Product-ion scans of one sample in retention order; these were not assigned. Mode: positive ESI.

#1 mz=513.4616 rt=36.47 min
95.8851 ... 26.8
128.9540 ... 40.6
164.9192 ... 47.1
178.0164 ... 24.5
237.0048 ... 23.3
279.8726 ... 24.4
310.9949 ... 28.1
337.0621 ... 29.2
402.2194 ... 56.3
428.1688 ... 35.8
438.9368 ... 30.9
441.4410 ... 28.3
450.4936 ... 28.5
454.9738 ... 42.4
458.2811 ... 100.0

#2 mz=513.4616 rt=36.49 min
205.1733 ... 8.3
214.2575 ... 8.1
217.0123 ... 12.4
244.2552 ... 7.3
371.3957 ... 7.6
393.1978 ... 8.1
402.3688 ... 47.0
425.3499 ... 14.5
428.2962 ... 15.4
453.4161 ... 25.7
454.2714 ... 9.5
455.5103 ... 92.6
457.3138 ... 7.9
458.4497 ... 49.5
460.4936 ... 9.9
467.5259 ... 11.1
495.5363 ... 100.0
496.5010 ... 71.8

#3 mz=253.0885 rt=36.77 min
105.0094 ... 4.7
121.0693 ... 6.0
129.0317 ... 9.4
136.9761 ... 10.6
163.1334 ... 6.9
169.1116 ... 5.0
179.1573 ... 4.2
193.1525 ... 62.4
195.0821 ... 34.2
196.1733 ... 9.0
211.0351 ... 44.0
217.2681 ... 15.6
235.2547 ... 100.0

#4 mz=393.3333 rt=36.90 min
95.0942 ... 4.9
109.0662 ... 7.9
123.1355 ... 9.7
139.1325 ... 5.1
148.9175 ... 9.1
149.9933 ... 5.5
179.1174 ... 5.2
185.1199 ... 6.2
277.2943 ... 5.5
281.2423 ... 7.4
309.3149 ... 4.7
357.4431 ... 8.7
375.3768 ... 100.0
376.3840 ... 22.8
384.8884 ... 5.9

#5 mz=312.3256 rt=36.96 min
88.0903 ... 31.8
95.0662 ... 9.1
97.0917 ... 8.4
102.1294 ... 14.1
151.0515 ... 9.0
163.1708 ... 23.9
200.2330 ... 21.4
210.0264 ... 8.3
214.1612 ... 11.0
219.1799 ... 8.6
227.0734 ... 14.3
228.2518 ... 11.8
240.2175 ... 14.0
252.1255 ... 30.6
254.2527 ... 25.5
256.2572 ... 9.8
294.2860 ... 100.0
295.2737 ... 13.8

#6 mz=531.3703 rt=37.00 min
151.1772 ... 10.8
291.1212 ... 14.2
441.4412 ... 17.0
446.1414 ... 18.7
447.3338 ... 12.4
449.3360 ... 17.1
473.3612 ... 13.1
485.7056 ... 14.0
486.4376 ... 14.4
488.4825 ... 64.1
491.9321 ... 20.8
495.3920 ... 19.0
496.6060 ... 18.6
502.6549 ... 14.2
512.8585 ... 29.2
513.5247 ... 100.0
514.5710 ... 28.7
521.9474 ... 9.4

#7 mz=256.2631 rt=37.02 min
95.1011 ... 8.6
116.9327 ... 5.8
121.0334 ... 4.1
124.0789 ... 12.5
141.1432 ... 6.7
143.1149 ... 16.3
147.0313 ... 8.0
169.1001 ... 18.3
196.1619 ... 10.0
197.1400 ... 10.7
201.0602 ... 5.3
212.2214 ... 4.9
220.2550 ... 9.6
221.2294 ... 27.1
238.2820 ... 57.1
239.1863 ... 100.0

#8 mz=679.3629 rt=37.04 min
183.9760 ... 19.5
377.3405 ... 20.9
489.4642 ... 28.3
507.7587 ... 24.4
514.4857 ... 22.7
591.4922 ... 17.7
594.2096 ... 21.1
603.4339 ... 17.8
616.9051 ... 23.9
619.7065 ... 33.2
621.4236 ... 20.6
623.6479 ... 48.0
627.5388 ... 20.1
633.7314 ... 33.9
637.5735 ... 36.7
660.7656 ... 100.0
661.7004 ... 84.6
662.5146 ... 63.5

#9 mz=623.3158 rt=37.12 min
239.0258 ... 4.6
244.9308 ... 4.7
279.1085 ... 4.4
295.1569 ... 4.5
296.1128 ... 4.8
321.0664 ... 5.8
351.1997 ... 4.5
352.2085 ... 6.4
377.1260 ... 11.1
378.1078 ... 9.5
433.2223 ... 65.2
434.2105 ... 100.0
435.2083 ... 16.1
454.1849 ... 8.3
509.2679 ... 5.7
510.2555 ... 16.9
566.3406 ... 22.4
567.3154 ... 6.5

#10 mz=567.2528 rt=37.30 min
215.1429 ... 24.0
216.1464 ... 26.2
223.0517 ... 34.6
224.0550 ... 34.8
271.2053 ... 25.4
272.2095 ... 28.9
273.2119 ... 30.5
279.1140 ... 26.4
280.1178 ... 33.9
281.1198 ... 21.1
337.1829 ... 16.9
377.0908 ... 42.7
378.0947 ... 48.0
454.1253 ... 29.2
455.1276 ... 45.6
510.1867 ... 40.3
511.1910 ... 100.0
567.2532 ... 96.3

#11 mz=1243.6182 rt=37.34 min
621.5543 ... 31.7
622.4430 ... 100.0
623.4876 ... 25.5
1158.5913 ... 7.0

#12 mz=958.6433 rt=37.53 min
215.1423 ... 6.7
223.0517 ... 15.1
271.2054 ... 17.1
279.1143 ... 23.2
335.1764 ... 20.3
433.1559 ... 9.5
453.1238 ... 27.9
509.1851 ... 100.0
565.2472 ... 21.4
621.3095 ... 92.6

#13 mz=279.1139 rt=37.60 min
148.9901 ... 12.6
159.1220 ... 6.4
166.9271 ... 6.2
187.1765 ... 12.2
193.0730 ... 15.3
205.1461 ... 56.7
215.1036 ... 76.0
223.0186 ... 100.0
225.1399 ... 7.6
261.2715 ... 16.4

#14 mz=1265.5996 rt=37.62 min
643.4045 ... 55.9
644.3690 ... 100.0
645.3622 ... 57.1

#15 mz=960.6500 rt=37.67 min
621.3577 ... 38.4
622.3569 ... 100.0
623.3617 ... 81.9

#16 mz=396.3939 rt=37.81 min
159.0803 ... 11.8
175.0151 ... 6.5
205.0411 ... 7.3
223.0519 ... 100.0
241.0624 ... 28.6

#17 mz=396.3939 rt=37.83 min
97.1134 ... 9.6
112.0714 ... 7.0
159.1247 ... 6.5
167.2069 ... 6.9
205.2241 ... 8.0
223.0804 ... 41.2
241.0655 ... 25.9
280.2986 ... 11.5
284.3354 ... 9.1
311.1223 ... 8.1
317.2991 ... 12.0
322.2362 ... 10.1
336.3427 ... 24.2
337.2327 ... 7.5
350.4034 ... 20.0
354.3538 ... 24.6
378.4303 ... 100.0
379.3474 ... 28.3

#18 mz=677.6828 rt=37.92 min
338.3213 ... 40.4
339.3126 ... 100.0
340.3016 ... 52.4

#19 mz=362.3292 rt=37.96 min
115.0220 ... 4.8
126.1137 ... 4.4
138.1031 ... 14.4
154.0022 ... 16.2
199.1198 ... 30.2
223.2030 ... 11.4
234.1183 ... 6.6
243.2539 ... 11.6
278.0429 ... 11.0
280.0206 ... 7.1
281.2754 ... 6.4
304.2940 ... 11.5
306.1811 ... 4.9
316.1596 ... 6.0
318.1933 ... 7.4
321.2087 ... 16.9
344.2104 ... 100.0
345.2531 ... 36.3

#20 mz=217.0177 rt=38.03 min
134.8557 ... 5.4
155.1126 ... 35.6
157.0012 ... 100.0
157.9896 ... 8.8
173.0585 ... 58.2
175.0112 ... 23.1
183.1433 ... 8.3
199.1277 ... 91.7

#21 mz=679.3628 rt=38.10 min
184.0598 ... 13.8
281.0146 ... 10.1
296.1879 ... 17.2
341.3388 ... 17.8
467.2773 ... 10.4
468.5330 ... 10.7
494.5415 ... 12.0
521.2895 ... 10.6
532.0880 ... 24.6
567.5745 ... 12.5
569.5564 ... 10.3
619.4823 ... 45.0
637.6495 ... 23.3
638.5276 ... 11.5
642.9705 ... 14.2
660.7230 ... 36.5
661.6968 ... 100.0
662.6135 ... 46.7

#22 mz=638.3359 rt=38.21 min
128.9533 ... 4.6
393.0854 ... 7.6
394.0907 ... 7.1
525.1782 ... 11.3
526.1827 ... 29.5
581.2441 ... 13.2
582.2452 ... 100.0

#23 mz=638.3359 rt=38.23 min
581.4856 ... 18.9
582.3494 ... 100.0
619.5689 ... 5.0
620.5128 ... 10.2
621.5176 ... 16.5
630.0020 ... 5.7

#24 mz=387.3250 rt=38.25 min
173.0779 ... 8.2
201.1697 ... 100.0
219.1618 ... 4.5
331.2184 ... 6.4
341.2936 ... 4.8
352.3981 ... 12.5
370.4291 ... 63.3

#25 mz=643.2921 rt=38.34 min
255.2604 ... 28.5
269.1888 ... 20.6
280.9964 ... 21.2
357.3613 ... 36.7
370.1890 ... 25.6
416.2813 ... 19.9
458.2953 ... 24.7
471.4601 ... 20.6
497.4438 ... 23.8
511.6149 ... 28.1
527.7668 ... 29.8
569.7284 ... 25.2
583.5281 ... 55.5
589.3715 ... 34.4
590.5500 ... 30.3
597.7039 ... 33.2
625.4092 ... 100.0
626.4982 ... 47.5

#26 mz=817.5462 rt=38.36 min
163.1119 ... 20.4
184.0734 ... 12.0
219.1743 ... 100.0

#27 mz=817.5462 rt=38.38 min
219.1118 ... 10.0
576.3069 ... 100.0
632.3419 ... 78.5
688.4899 ... 10.7

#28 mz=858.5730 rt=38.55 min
183.9696 ... 33.9
500.4797 ... 40.9
504.7293 ... 23.8
516.7410 ... 79.0
518.4805 ... 39.2
534.7099 ... 62.3
659.8024 ... 47.7
673.8790 ... 100.0
771.5380 ... 62.1
772.6488 ... 33.0
773.6666 ... 26.7
798.7971 ... 28.0
799.5840 ... 24.5
815.7063 ... 28.2
826.9698 ... 36.2
829.8944 ... 28.4
840.7588 ... 77.2
841.8964 ... 36.5

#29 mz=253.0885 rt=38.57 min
81.0308 ... 6.6
108.8664 ... 6.1
111.0811 ... 5.8
123.0413 ... 4.8
169.1851 ... 7.9
192.9982 ... 52.2
194.9564 ... 20.6
196.2209 ... 6.8
197.0835 ... 8.0
211.0094 ... 50.2
225.2831 ... 8.6
235.1685 ... 100.0
236.2960 ... 7.9

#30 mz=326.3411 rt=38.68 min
83.9968 ... 9.0
137.0562 ... 18.8
138.0023 ... 7.2
157.0054 ... 16.0
163.1650 ... 17.1
171.1716 ... 7.5
175.0155 ... 32.7
182.1421 ... 8.1
212.2380 ... 10.1
233.1921 ... 8.1
250.9417 ... 63.2
268.0784 ... 24.6
281.1843 ... 8.0
285.0952 ... 7.7
291.2711 ... 21.3
308.3414 ... 100.0
309.3319 ... 32.9
318.3079 ... 7.0

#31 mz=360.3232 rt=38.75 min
128.9535 ... 26.2
160.0262 ... 3.7
165.0022 ... 4.5
228.1617 ... 4.7
342.3151 ... 5.6
360.3258 ... 100.0

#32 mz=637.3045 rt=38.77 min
393.0854 ... 7.9
525.1804 ... 20.0
581.2424 ... 100.0
637.3037 ... 24.5

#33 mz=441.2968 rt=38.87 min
233.1318 ... 6.2
267.1228 ... 7.8
269.2111 ... 16.3
283.2137 ... 7.7
287.2515 ... 6.5
301.2369 ... 7.4
309.2592 ... 7.0
312.3696 ... 9.7
315.1999 ... 100.0
327.1267 ... 5.6
329.2613 ... 29.0
343.1158 ... 5.8
355.9950 ... 5.7
366.4109 ... 5.9
381.2217 ... 6.1
383.1832 ... 15.4
423.4726 ... 97.4
424.3684 ... 36.6

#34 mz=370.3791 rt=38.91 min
116.9678 ... 12.6
128.9534 ... 6.8
195.0359 ... 100.0
268.9497 ... 6.4
300.3256 ... 5.6
310.9962 ... 8.7
329.0074 ... 9.6
352.3574 ... 54.8
353.0459 ... 5.2

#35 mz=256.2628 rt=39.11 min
74.0675 ... 5.2
96.9462 ... 4.1
102.0727 ... 4.2
164.1443 ... 7.3
169.1736 ... 6.6
185.1583 ... 5.9
196.0533 ... 5.8
220.2132 ... 27.6
224.0569 ... 6.0
238.1700 ... 100.0
239.2299 ... 53.2

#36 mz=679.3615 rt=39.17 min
147.0233 ... 21.2
184.1095 ... 98.1
185.0356 ... 33.8
293.3497 ... 30.2
299.3273 ... 23.1
323.3235 ... 19.9
373.4486 ... 33.9
431.3392 ... 20.0
567.5114 ... 22.2
583.1565 ... 17.5
594.2068 ... 64.6
618.6212 ... 25.2
619.7446 ... 39.4
622.4922 ... 16.9
623.5526 ... 22.2
643.5726 ... 21.7
661.3077 ... 95.1
662.5255 ... 100.0

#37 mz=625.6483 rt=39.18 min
183.1354 ... 4.2
185.0243 ... 4.9
230.8388 ... 5.8
244.1599 ... 4.7
277.9173 ... 4.5
312.3251 ... 55.8
313.3288 ... 100.0
314.3319 ... 53.0
366.2837 ... 4.2
388.3362 ... 4.5
579.1528 ... 4.6
606.6357 ... 4.3

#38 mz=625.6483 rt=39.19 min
312.3132 ... 50.8
313.3269 ... 100.0
314.3425 ... 54.5

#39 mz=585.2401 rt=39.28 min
211.1622 ... 36.1
339.9777 ... 19.1
439.4268 ... 5.0
472.4905 ... 4.9
543.4588 ... 4.7
567.3367 ... 31.1
568.2369 ... 100.0

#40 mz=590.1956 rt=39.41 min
146.0316 ... 7.0
182.9392 ... 7.1
427.4189 ... 8.3
447.2845 ... 19.7
449.4026 ... 10.4
458.3473 ... 6.2
501.5502 ... 6.7
505.0069 ... 6.8
515.4808 ... 12.4
529.4872 ... 16.6
530.5154 ... 15.7
531.6027 ... 8.1
532.9795 ... 6.8
534.4108 ... 5.9
554.5606 ... 9.9
571.7210 ... 48.2
572.6365 ... 82.7
573.5050 ... 100.0

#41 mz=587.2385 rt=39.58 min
211.2320 ... 24.3
212.2039 ... 13.2
213.1775 ... 8.7
340.0917 ... 8.3
341.1606 ... 5.4
341.9764 ... 22.2
502.4543 ... 5.7
568.5188 ... 13.9
569.6230 ... 59.8
570.2419 ... 100.0

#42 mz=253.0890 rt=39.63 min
123.0400 ... 10.9
168.9703 ... 5.4
174.7887 ... 6.1
179.1432 ... 5.7
180.9950 ... 7.3
193.0296 ... 26.8
195.0178 ... 38.5
197.0551 ... 8.6
207.1697 ... 16.1
209.1612 ... 7.7
210.9546 ... 38.8
217.1508 ... 7.3
225.2543 ... 5.7
235.2050 ... 100.0

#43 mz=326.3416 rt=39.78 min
149.1044 ... 14.4
153.0861 ... 9.0
157.0768 ... 13.4
175.0938 ... 13.9
175.8979 ... 8.7
181.0590 ... 8.9
183.0087 ... 10.4
221.2698 ... 13.4
249.9384 ... 10.7
251.0818 ... 100.0
252.2849 ... 22.7
267.3053 ... 28.6
274.0495 ... 10.2
281.3213 ... 16.8
284.2657 ... 19.8
294.2912 ... 11.6
308.3845 ... 74.5
309.3101 ... 69.6

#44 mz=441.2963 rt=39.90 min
171.0600 ... 13.1
185.1149 ... 6.1
259.2105 ... 5.2
269.2206 ... 11.0
283.1942 ... 12.1
301.2060 ... 8.0
311.2955 ... 7.8
315.2703 ... 100.0
316.2640 ... 14.0
341.2229 ... 7.5
381.3608 ... 11.5
383.1400 ... 9.5
385.2263 ... 5.8
396.4770 ... 10.2
398.2186 ... 10.2
405.4854 ... 8.4
423.3631 ... 70.4
424.3439 ... 51.4

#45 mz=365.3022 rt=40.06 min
123.0553 ... 10.3
153.1281 ... 4.9
221.1863 ... 4.7
249.3027 ... 9.6
265.2863 ... 5.0
291.3141 ... 4.8
301.3327 ... 4.2
305.1840 ... 5.1
307.3213 ... 12.1
321.1997 ... 5.2
347.3600 ... 100.0
348.3747 ... 36.7

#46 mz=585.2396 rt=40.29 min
175.1351 ... 9.8
205.2160 ... 9.6
211.2019 ... 19.5
218.1373 ... 9.9
269.1614 ... 8.1
297.2262 ... 9.5
299.2661 ... 59.5
335.1720 ... 9.2
339.9630 ... 21.1
385.1560 ... 14.5
397.4547 ... 10.2
467.3733 ... 8.9
501.1322 ... 11.3
549.4160 ... 10.1
566.7731 ... 24.9
567.5512 ... 75.6
568.3530 ... 100.0
576.1047 ... 13.5

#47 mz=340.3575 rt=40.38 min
195.2435 ... 6.4
214.2030 ... 5.8
218.1125 ... 4.1
280.2927 ... 9.3
284.2932 ... 100.0
286.2937 ... 55.8
287.2330 ... 6.8
296.3370 ... 28.8
322.3417 ... 9.3
323.3229 ... 21.4

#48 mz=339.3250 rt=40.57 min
95.0852 ... 61.4
97.1009 ... 35.5
109.1009 ... 46.0
111.1167 ... 22.4
121.1010 ... 6.0
123.1167 ... 30.8
125.0960 ... 4.1
125.1324 ... 6.2
135.1167 ... 6.7
137.1324 ... 17.6
149.1325 ... 5.4
151.1479 ... 6.5
165.1636 ... 4.2
247.2417 ... 4.4
249.2578 ... 10.8
267.2680 ... 38.2
285.2787 ... 80.2
339.3228 ... 100.0

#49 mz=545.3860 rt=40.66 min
219.1967 ... 10.2
227.1139 ... 10.5
233.1796 ... 9.7
270.2567 ... 8.3
331.3409 ... 8.0
403.4301 ... 13.0
415.4340 ... 17.5
460.4801 ... 19.2
469.5686 ... 9.5
487.4237 ... 36.0
489.4285 ... 24.8
495.4528 ... 8.3
498.4170 ... 19.1
500.5333 ... 12.8
504.5800 ... 9.0
518.7894 ... 9.9
527.6191 ... 100.0
528.3669 ... 51.4

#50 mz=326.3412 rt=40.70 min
73.9724 ... 50.4
156.1535 ... 34.6
228.1333 ... 37.6
278.2200 ... 30.5
285.3168 ... 35.2
298.3324 ... 27.6
308.1504 ... 100.0

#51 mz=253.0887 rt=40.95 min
59.0150 ... 23.8
94.9619 ... 6.2
111.1127 ... 14.7
123.1019 ... 8.2
151.0248 ... 10.7
153.0893 ... 6.9
170.1497 ... 4.3
175.1448 ... 6.3
177.1008 ... 7.8
187.1555 ... 9.5
193.0765 ... 48.9
195.1483 ... 50.9
196.1342 ... 8.6
207.1890 ... 7.5
211.0315 ... 45.9
235.1148 ... 100.0
236.1687 ... 15.8

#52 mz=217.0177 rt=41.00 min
128.9194 ... 13.8
132.9636 ... 4.6
147.1018 ... 8.0
155.1213 ... 15.5
157.1536 ... 72.7
173.0003 ... 100.0
174.9600 ... 23.1
175.9828 ... 11.2
199.1990 ... 74.6

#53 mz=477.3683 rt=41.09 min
140.1328 ... 4.6
281.3045 ... 5.4
329.9175 ... 4.5
349.3984 ... 7.4
376.3964 ... 7.6
389.3411 ... 11.3
390.4451 ... 6.5
412.4466 ... 4.8
417.2564 ... 10.4
419.3574 ... 13.7
431.5010 ... 6.6
432.3734 ... 14.7
433.3656 ... 8.0
441.1462 ... 7.6
441.7567 ... 8.1
459.4099 ... 100.0
460.3537 ... 34.2
461.4685 ... 5.1

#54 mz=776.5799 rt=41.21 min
184.0026 ... 100.0
577.6765 ... 12.9
591.5818 ... 20.5
614.5499 ... 7.0
758.0691 ... 8.5
758.7076 ... 42.4

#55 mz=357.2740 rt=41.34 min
128.9538 ... 2.2
131.0347 ... 1.1
228.0817 ... 1.4
239.8692 ... 1.3
258.7650 ... 1.2
326.3416 ... 9.3
327.3423 ... 4.3
338.3485 ... 1.6
338.3710 ... 1.7
348.9386 ... 1.3
357.2737 ... 100.0

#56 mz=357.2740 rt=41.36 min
112.0693 ... 46.1
141.0744 ... 47.8
151.0752 ... 37.7
171.0296 ... 54.7
191.0113 ... 69.0
202.2474 ... 32.8
208.1554 ... 48.3
217.1659 ... 68.8
229.2416 ... 38.5
265.1862 ... 44.7
269.1199 ... 100.0
272.2470 ... 53.5
283.3366 ... 57.5
285.2544 ... 62.3
295.1382 ... 54.5
321.2798 ... 53.3
329.2971 ... 74.2
340.3208 ... 73.2

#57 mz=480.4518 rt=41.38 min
123.0481 ... 7.3
166.9820 ... 7.8
383.3374 ... 9.1
392.4698 ... 8.3
406.4669 ... 26.6
407.4115 ... 9.8
408.8994 ... 7.3
421.1981 ... 14.8
422.5046 ... 13.3
424.4428 ... 10.3
434.4949 ... 19.3
435.4190 ... 74.5
436.3226 ... 6.8
444.4726 ... 10.5
452.3929 ... 8.2
461.4985 ... 16.0
462.4865 ... 100.0
463.4091 ... 58.4

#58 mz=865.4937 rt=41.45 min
463.2270 ... 47.7
464.3580 ... 4.1
481.2906 ... 4.1
509.2604 ... 100.0
510.2871 ... 7.6
527.3068 ... 4.8

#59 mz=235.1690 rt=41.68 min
92.9146 ... 16.7
123.1597 ... 7.8
127.0657 ... 11.1
135.1380 ... 15.2
137.1268 ... 33.7
150.8742 ... 11.4
175.0954 ... 37.1
176.1177 ... 9.6
177.0823 ... 9.7
179.1355 ... 28.0
181.1128 ... 4.6
193.0568 ... 100.0
218.2782 ... 19.9

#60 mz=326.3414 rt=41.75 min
85.1211 ... 19.6
102.1331 ... 13.3
125.1329 ... 13.0
132.0302 ... 10.4
151.0662 ... 15.3
195.1946 ... 10.1
212.1514 ... 15.3
213.1185 ... 10.4
240.2141 ... 19.1
251.0812 ... 69.5
263.0129 ... 12.5
266.2695 ... 9.9
267.2598 ... 28.6
282.3395 ... 22.1
284.2750 ... 14.6
290.2958 ... 10.1
308.2806 ... 100.0
309.2837 ... 12.3

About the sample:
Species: Homo sapiens
Instrument: LTQ Orbitrap Velos
Material: Calu-3 2B4 cells
Method: lipidomics, positive mode
Treatment: mock infection
Time: 24 hours
Project: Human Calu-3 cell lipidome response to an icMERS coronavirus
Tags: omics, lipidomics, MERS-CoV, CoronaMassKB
